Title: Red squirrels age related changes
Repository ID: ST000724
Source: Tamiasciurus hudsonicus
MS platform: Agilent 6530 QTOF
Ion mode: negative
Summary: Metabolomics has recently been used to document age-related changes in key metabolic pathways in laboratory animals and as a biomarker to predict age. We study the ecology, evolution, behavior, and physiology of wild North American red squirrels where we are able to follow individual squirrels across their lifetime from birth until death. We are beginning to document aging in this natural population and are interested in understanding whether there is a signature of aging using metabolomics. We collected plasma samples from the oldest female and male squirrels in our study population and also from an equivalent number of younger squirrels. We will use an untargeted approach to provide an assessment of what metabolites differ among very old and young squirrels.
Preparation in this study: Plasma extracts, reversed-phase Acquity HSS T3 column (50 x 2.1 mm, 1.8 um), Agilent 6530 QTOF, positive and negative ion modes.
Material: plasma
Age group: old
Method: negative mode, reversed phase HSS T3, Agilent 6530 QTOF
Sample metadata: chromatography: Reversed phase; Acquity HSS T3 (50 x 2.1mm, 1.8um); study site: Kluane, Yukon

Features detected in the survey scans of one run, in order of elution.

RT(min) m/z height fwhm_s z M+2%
22.77 678.428 4.1e3 3 - -
22.77 725.572 3.1e3 5 1 -
22.77 730.428 3.0e3 5 1 -
22.77 690.424 2.7e3 3 - -
22.77 491.335 2.7e3 3 - -
22.77 741.408 2.6e3 5 - -
22.77 659.400 2.5e3 4 - -
22.77 689.431 2.5e3 5 - -
22.77 680.407 2.2e3 4 - -
22.77 963.618 2.1e3 4 - -
22.77 820.383 1.9e3 3 - -
22.77 791.526 1.9e3 3 - -
22.77 653.382 1.7e3 2 - -
22.77 929.663 1.6e3 2 - -
22.77 419.133 1.3e3 4 - -
22.77 753.444 1.3e3 4 - -
22.78 409.190 2.6e3 4 - -
22.78 849.521 1.5e3 5 - -
22.78 597.167 1.3e3 4 - -
22.79 694.429 6.6e3 4 1 29
22.79 804.493 5.8e3 3 1 -
22.79 752.454 2.0e3 6 - -
22.79 778.485 1.9e3 5 - -
22.79 869.538 1.6e3 7 - -
22.80 884.528 2.1e3 10 - -
22.80 394.183 1.7e3 6 - -
22.80 780.471 1.6e3 9 1 106
22.80 792.482 1.3e3 10 - -
22.81 674.421 4.7e3 4 1 -
22.81 829.653 4.6e3 2 1 46
22.81 744.446 4.5e3 4 1 -
22.81 335.220 4.0e3 3 1 -
22.81 908.552 3.8e3 27 1 -
22.81 834.533 2.5e3 6 1 -
22.81 889.540 2.2e3 5 - -
22.81 614.521 2.1e3 3 - -
22.81 930.537 2.1e3 5 - -
22.81 630.391 1.9e3 7 - -
22.81 750.460 1.9e3 5 - -
22.81 429.165 1.9e3 6 - -
22.81 925.555 1.5e3 2 - -
22.81 631.396 1.5e3 5 - -
22.81 984.554 1.2e3 4 - -
22.82 898.547 5.2e3 5 1 87
22.82 708.430 4.9e3 8 1 -
22.82 922.551 4.2e3 5 1 69
22.82 427.164 4.0e3 5 - -
22.82 741.453 3.4e3 3 - -
22.82 860.518 3.0e3 7 - -
22.82 726.451 2.5e3 5 - -
22.82 839.681 2.4e3 3 - -
22.82 756.449 2.3e3 4 1 -
22.82 599.508 2.1e3 4 - -
22.82 912.533 1.6e3 4 - -
22.82 814.494 1.4e3 5 - -
22.82 580.363 1.4e3 4 - -
22.82 620.380 1.3e3 5 - -
22.82 740.475 6.7e3 4 - -
22.82 696.412 6.4e3 2 - -
22.82 904.552 4.2e3 12 1 109
22.82 408.162 3.9e3 4 - -
22.82 940.535 3.5e3 12 1 -
22.82 948.550 3.3e3 6 1 -
22.82 730.442 2.9e3 3 - -
22.82 552.366 2.8e3 3 1 -
22.82 451.340 2.4e3 4 - -
22.82 440.188 2.3e3 4 1 -
22.82 746.459 2.3e3 9 - -
22.82 794.485 2.0e3 3 1 -
22.82 776.471 1.7e3 4 - -
22.82 840.504 1.7e3 8 - -
22.82 813.501 1.4e3 4 - -
22.83 735.436 3.4e3 4 - -
22.83 896.538 3.1e3 3 - -
22.83 966.559 2.3e3 3 1 -
22.83 930.545 2.1e3 8 1 -
22.83 748.474 2.1e3 4 - -
22.83 960.560 1.7e3 5 - -
22.83 728.437 1.5e3 6 - -
22.83 956.543 1.5e3 3 1 -
22.83 415.327 1.5e3 4 - -
22.83 954.553 1.4e3 3 - -
22.84 932.551 7.8e3 7 1 -
22.84 299.259 5.5e3 3 - -
22.84 936.576 5.5e3 11 1 36
22.84 882.556 4.7e3 5 - -
22.84 508.271 2.8e3 4 - -
22.84 788.495 2.6e3 7 1 -
22.84 958.547 2.1e3 10 - -
22.84 822.496 1.4e3 9 - -
22.84 398.229 1.2e3 2 - -
22.85 920.567 4.1e3 3 - -
22.85 880.534 3.1e3 4 - -
22.85 942.549 2.9e3 4 1 60
22.85 733.450 2.6e3 7 - -
22.85 808.487 2.5e3 5 1 -
22.85 758.459 2.2e3 4 1 -
22.85 786.474 2.2e3 4 - -
22.85 650.405 2.2e3 4 - -
22.85 865.531 2.2e3 8 - -
22.85 910.554 2.1e3 6 - -
22.85 926.552 2.1e3 9 - -
22.85 494.328 1.7e3 3 - -
22.85 915.550 1.6e3 24 - -
22.85 928.552 1.4e3 4 1 -
22.85 974.554 1.3e3 5 1 101
22.86 875.547 4.9e3 13 - -
22.86 637.412 2.2e3 5 - -
22.86 635.429 2.1e3 3 - -
22.86 925.547 1.4e3 6 - -
22.86 796.497 1.4e3 2 - -
22.87 754.487 7.0e3 4 1 -
22.87 870.528 2.7e3 5 - -
22.87 531.349 2.6e3 4 - -
22.87 802.492 2.2e3 7 - -
22.87 557.454 1.9e3 3 - -
22.87 684.439 1.9e3 4 - -
22.87 798.500 1.8e3 10 - -
22.87 816.504 1.4e3 5 - -
22.87 618.396 1.3e3 6 - -
22.87 844.509 6.1e3 16 1 109
22.87 525.380 5.7e3 4 1 -
22.87 554.384 4.8e3 4 1 -
22.87 636.425 3.5e3 4 - -
22.87 370.185 2.2e3 5 - -
22.87 745.468 2.0e3 4 - -
22.87 283.263 1.9e3 6 - -
22.87 770.473 1.9e3 6 1 -
22.87 838.513 1.7e3 4 - -
22.87 970.617 1.6e3 3 - -
22.87 393.138 1.5e3 4 - -
22.87 604.371 1.5e3 4 - -
22.87 617.399 1.4e3 4 - -
22.87 632.396 1.3e3 8 - -
22.88 583.471 7.6e3 3 - -
22.88 735.615 6.7e3 3 1 -
22.88 442.167 6.5e3 4 1 -
22.88 722.451 4.5e3 5 1 37
22.88 315.191 4.3e3 3 - -
22.88 341.228 3.7e3 2 - -
22.88 531.346 3.5e3 3 - -
22.88 624.433 3.2e3 4 - -
22.88 418.159 3.2e3 3 - -
22.88 651.528 3.1e3 2 - -
22.88 689.436 3.1e3 3 - -
22.88 850.653 3.1e3 3 - -
22.88 786.492 3.0e3 8 1 -
22.88 179.056 2.9e3 5 - -
22.88 385.191 2.9e3 3 - -
22.88 805.659 2.6e3 3 1 -
22.88 541.375 2.4e3 3 - -
22.88 751.607 2.3e3 2 - -
22.88 637.519 2.3e3 3 - -
22.88 435.320 2.2e3 4 - -
22.88 701.593 2.2e3 4 1 -
22.88 642.412 2.2e3 3 - -
22.88 592.406 2.2e3 3 - -
22.88 889.560 2.1e3 4 - -
22.88 610.399 2.0e3 3 - -
22.88 785.621 1.9e3 3 - -
22.88 353.174 1.9e3 4 - -
22.88 611.403 1.8e3 3 - -
22.88 628.403 1.8e3 2 - -
22.88 384.258 1.8e3 11 - -
22.88 420.353 1.5e3 4 - -
22.88 778.520 1.5e3 4 - -
22.88 777.483 1.4e3 7 - -
22.88 771.494 1.4e3 7 - -
22.88 764.503 1.4e3 4 - -
22.88 423.344 1.3e3 5 - -
22.88 768.473 1.3e3 5 - -
22.88 439.335 1.3e3 3 - -
22.88 426.194 1.3e3 4 - -
22.89 873.638 6.9e3 3 - -
22.89 365.226 6.9e3 2 - -
22.89 341.305 6.1e3 4 1 -
22.89 811.676 5.3e3 3 1 -
22.89 688.434 4.1e3 4 - -
22.89 644.407 4.1e3 4 1 -
22.89 608.465 3.8e3 3 - -
22.89 669.427 3.5e3 4 1 -
22.89 784.477 3.4e3 8 1 -
22.89 668.416 3.0e3 3 - -
22.89 663.419 3.0e3 5 1 -
22.89 788.513 2.5e3 14 1 -
22.89 982.605 2.5e3 3 1 -
22.89 652.533 2.3e3 4 - -
22.89 321.174 2.0e3 4 - -
22.89 687.431 1.9e3 4 - -
22.89 726.426 1.8e3 3 - -
22.89 987.696 1.7e3 3 - -
22.89 702.442 1.7e3 7 - -
22.89 155.071 1.5e3 3 - -
22.89 685.450 1.5e3 4 - -
22.89 387.208 1.4e3 2 - -
22.89 740.501 1.3e3 2 - -
22.89 414.201 1.3e3 4 - -
22.90 828.507 6.5e3 16 1 -
22.90 732.450 6.5e3 4 1 -
22.90 897.618 5.0e3 2 - -
22.90 712.445 4.5e3 3 1 -
22.90 943.692 2.4e3 3 - -
22.90 794.516 2.3e3 5 1 -
22.90 573.165 1.6e3 3 - -
22.90 800.476 1.4e3 17 - -
22.91 437.328 3.4e3 3 - -
22.91 736.441 2.3e3 14 1 -
22.91 921.727 1.5e3 3 - -
22.91 701.465 1.2e3 6 - -
22.92 864.532 4.8e3 16 1 -
22.92 607.390 4.6e3 5 - -
22.92 403.165 4.2e3 6 1 49
22.92 883.576 2.5e3 4 - -
22.92 937.588 2.0e3 6 - -
22.92 711.501 1.7e3 3 - -
22.92 911.561 1.6e3 13 - -
22.92 792.537 7.5e3 5 1 -
22.92 916.560 7.4e3 6 1 -
22.92 920.580 6.6e3 6 1 40
22.92 892.569 5.7e3 7 1 -
22.92 948.575 4.9e3 3 1 -
22.92 744.452 4.7e3 6 - -
22.92 384.163 3.6e3 5 - -
22.92 930.544 2.0e3 5 - -
22.92 942.557 1.9e3 20 1 -
22.92 964.572 1.8e3 4 1 -
22.92 912.557 1.6e3 10 - -
22.92 967.554 1.4e3 2 - -
22.93 664.435 8.0e3 3 - -
22.93 898.551 7.0e3 7 1 -
22.93 734.458 4.8e3 4 1 -
22.93 914.543 3.1e3 15 - -
22.93 820.525 1.9e3 9 - -
22.93 928.559 1.4e3 4 - -
22.94 609.478 2.1e3 2 - -
22.94 714.452 1.6e3 10 - -
22.95 597.359 5.1e3 4 1 39
22.96 810.493 7.3e3 9 1 -
22.96 402.147 7.1e3 3 1 -
22.96 863.553 5.8e3 12 - -
22.96 473.362 5.3e3 3 1 -
22.96 595.345 5.1e3 4 - -
22.96 613.522 5.1e3 4 1 48
22.96 393.290 4.7e3 19 - -
22.96 843.635 4.3e3 4 1 -
22.96 337.153 4.3e3 10 - -
22.96 321.208 3.5e3 3 - -
22.96 438.140 3.4e3 3 - -
22.96 930.695 3.2e3 3 1 33
22.96 605.379 3.2e3 5 1 -
22.96 305.179 3.0e3 4 - -
22.96 644.435 2.9e3 3 1 -
22.96 458.155 2.3e3 4 - -
22.96 818.522 2.3e3 9 - -
22.96 379.178 2.1e3 3 - -
22.96 447.347 2.1e3 4 - -
22.96 715.451 2.0e3 5 1 -
22.96 721.462 2.0e3 6 - -
22.96 957.708 2.0e3 3 1 -
22.96 657.405 1.9e3 6 1 -
22.96 643.445 1.9e3 4 - -
22.96 806.524 1.7e3 3 - -
22.96 710.462 1.7e3 6 1 -
22.96 426.175 1.6e3 3 - -
22.96 342.211 1.5e3 2 - -
22.96 802.505 1.5e3 7 - -
22.96 448.169 1.4e3 3 - -
22.96 971.681 1.3e3 4 - -
22.96 132.938 1.3e3 6 - -
22.96 869.542 1.3e3 14 - -
22.96 633.419 1.3e3 6 - -
22.97 417.224 7.1e3 5 1 -
22.97 468.182 6.8e3 6 1 -
22.97 461.314 4.6e3 4 1 -
22.97 883.703 4.5e3 3 1 -
22.97 444.174 3.9e3 3 - -
22.97 826.499 3.5e3 14 1 -
22.97 727.608 3.2e3 4 1 -
22.97 688.460 2.9e3 4 - -
22.97 694.447 2.9e3 4 1 -
22.97 824.411 2.8e3 2 1 -
22.97 134.891 2.8e3 5 - -
22.97 676.463 2.7e3 4 - -
22.97 684.421 2.7e3 3 1 46
22.97 790.520 2.6e3 4 - -
22.97 663.431 2.2e3 4 - -
22.97 680.441 2.2e3 4 1 64
22.97 772.495 2.1e3 3 - -
22.97 841.614 2.1e3 4 - -
22.97 397.220 2.0e3 5 - -
22.97 762.481 1.8e3 6 - -
22.97 407.196 1.8e3 5 - -
22.97 657.399 1.8e3 5 1 -
22.97 764.517 1.6e3 3 - -
22.97 440.217 1.5e3 7 - -
22.97 367.244 1.5e3 5 - -
22.97 117.928 1.3e3 3 - -
22.97 994.726 4.4e3 4 1 37
22.97 940.682 3.2e3 4 1 -
22.97 951.678 3.1e3 3 1 -
22.97 841.527 2.6e3 8 - -
22.97 313.170 1.7e3 4 - -
22.97 452.206 1.4e3 7 - -
22.98 748.461 3.1e3 6 1 55
22.98 411.203 2.7e3 4 - -
22.98 768.485 2.5e3 7 1 -
22.99 596.392 4.1e3 3 - -
22.99 880.562 2.6e3 4 - -
22.99 396.199 2.1e3 7 - -
22.99 795.507 1.3e3 6 - -
23.00 597.368 3.7e3 3 - -
23.00 399.252 1.8e3 3 - -
23.00 419.152 1.4e3 6 - -
23.00 819.531 1.4e3 7 - -
23.01 495.370 6.0e3 3 1 -
23.01 760.479 3.2e3 5 1 -
23.01 776.540 2.1e3 5 - -
23.01 531.349 1.9e3 3 1 -
23.02 842.514 3.5e3 22 - -
23.02 758.469 3.3e3 7 1 -
23.02 431.178 2.9e3 5 1 -
23.02 924.552 2.5e3 14 1 -
23.02 712.462 1.8e3 8 - -
23.02 429.181 5.8e3 4 - -
23.02 410.178 4.9e3 3 - -
23.02 866.541 4.7e3 6 1 -
23.02 894.566 4.4e3 8 1 -
23.02 451.344 2.2e3 4 1 -
23.02 845.541 2.1e3 15 - -
23.02 940.552 1.2e3 14 - -
23.03 854.529 3.8e3 21 1 -
23.03 906.585 3.3e3 5 - -
23.03 928.565 2.5e3 5 - -
23.03 914.547 2.4e3 15 - -
23.03 944.564 2.4e3 11 1 -
23.03 968.547 2.2e3 6 - -
23.03 958.534 1.4e3 6 - -
23.04 678.454 4.3e3 4 1 40
23.04 443.293 3.2e3 3 1 -
23.04 622.414 1.8e3 5 - -
23.05 615.539 4.9e3 3 1 -
23.05 910.589 3.8e3 3 1 -
23.05 398.178 3.8e3 3 - -
23.05 443.289 2.9e3 4 1 -
23.05 667.456 2.7e3 2 - -
23.05 970.552 2.3e3 14 1 -
23.05 653.439 1.9e3 3 1 -
23.05 703.486 1.7e3 8 - -
23.05 641.432 1.6e3 3 - -
23.05 634.420 1.5e3 3 - -
23.05 399.191 1.4e3 3 - -
23.05 652.445 1.3e3 4 - -
23.06 772.487 5.0e3 4 - -
23.06 666.452 3.9e3 2 - -
23.06 713.518 3.3e3 5 - -
23.06 456.193 2.8e3 3 - -
23.06 315.253 1.8e3 3 - -
23.06 573.189 1.2e3 4 - -
23.07 704.471 3.0e3 3 - -
23.07 774.505 2.0e3 6 - -
23.07 773.503 2.0e3 6 - -
23.07 746.497 1.4e3 4 - -
23.07 487.314 1.2e3 9 - -
23.07 375.252 6.5e3 3 1 -
23.07 778.557 3.8e3 5 1 -
23.07 436.191 2.6e3 4 - -
23.07 926.562 2.1e3 6 - -
23.07 457.197 1.6e3 3 - -
23.07 716.479 1.3e3 5 - -
23.08 480.219 6.3e3 3 1 12
23.08 891.543 4.8e3 18 - -
23.08 873.541 3.8e3 3 - -
23.08 896.583 2.0e3 9 - -
23.08 494.199 1.7e3 3 - -
23.08 437.200 1.3e3 4 - -
23.09 864.560 4.4e3 11 1 -
23.09 806.547 1.2e3 4 - -
23.10 892.547 5.1e3 15 - -
23.10 986.550 2.2e3 13 1 -
23.10 880.549 2.0e3 6 - -
23.10 428.189 1.7e3 7 - -
23.10 962.561 1.5e3 8 1 -
23.10 429.184 1.5e3 6 - -
23.10 325.273 1.5e3 3 - -
23.10 744.483 1.4e3 5 1 -
23.12 928.560 3.1e3 7 1 -
23.12 820.533 2.8e3 6 1 -
23.12 772.511 3.6e3 4 - -
23.13 798.528 5.7e3 17 1 -
23.13 468.218 5.2e3 6 1 14
23.13 363.252 4.8e3 3 1 -
23.13 357.280 4.2e3 3 1 -
23.13 800.540 3.2e3 19 - -
23.13 424.195 2.8e3 7 1 -
23.13 873.556 2.0e3 7 - -
23.13 776.535 1.8e3 5 1 -
23.13 607.390 1.4e3 4 - -
23.13 754.502 1.3e3 23 - -
23.14 848.537 7.9e3 7 1 -
23.14 770.499 3.6e3 7 1 -
